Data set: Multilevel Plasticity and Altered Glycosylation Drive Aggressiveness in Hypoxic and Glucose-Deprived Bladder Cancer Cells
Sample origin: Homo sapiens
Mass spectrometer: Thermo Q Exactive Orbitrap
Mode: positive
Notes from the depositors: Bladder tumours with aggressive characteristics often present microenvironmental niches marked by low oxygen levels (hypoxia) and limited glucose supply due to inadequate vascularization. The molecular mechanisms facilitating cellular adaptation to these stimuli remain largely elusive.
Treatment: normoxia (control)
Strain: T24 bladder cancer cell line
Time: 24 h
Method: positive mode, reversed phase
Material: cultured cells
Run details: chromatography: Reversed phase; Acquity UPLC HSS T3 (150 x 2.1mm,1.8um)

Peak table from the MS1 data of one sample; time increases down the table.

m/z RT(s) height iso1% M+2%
142.9940 239 8.0e4 - -
125.9486 239 6.7e4 - -
288.9064 239 6.2e4 - -
182.9195 239 6.0e4 - -
172.0185 239 5.1e4 - -
154.9836 241 1.1e5 - -
318.8862 241 8.7e4 - -
137.0710 241 6.7e4 - -
240.0476 241 6.4e4 - -
138.0912 241 6.1e4 - -
183.9820 241 5.2e4 - -
178.9907 242 1.7e5 - -
218.1386 242 1.7e5 - -
201.1121 242 1.3e5 - -
143.0451 242 7.5e4 - -
162.0994 242 6.2e4 - -
169.0858 242 5.7e4 - -
148.4745 243 6.2e4 - -
183.0512 243 6.1e4 - -
98.5386 243 5.8e4 - -
90.0090 244 3.1e5 - -
160.0427 244 1.8e5 - -
119.0494 244 1.3e5 - -
115.9680 244 6.1e4 - -
71.9409 244 5.6e4 - -
215.1640 244 5.3e4 - -
232.9281 244 5.2e4 - -
285.1670 246 1.0e5 - -
113.9512 246 9.7e4 - -
136.0049 246 9.4e4 - -
296.9710 246 7.5e4 - -
135.1170 247 1.3e5 - -
253.0631 248 2.0e5 - -
83.0381 248 1.8e5 - -
172.9771 248 6.2e4 - -
281.1649 248 5.2e4 - -
498.4599 248 5.1e4 - -
317.1146 249 2.5e5 - -
204.1383 249 2.0e5 - -
100.0148 251 6.5e4 - -
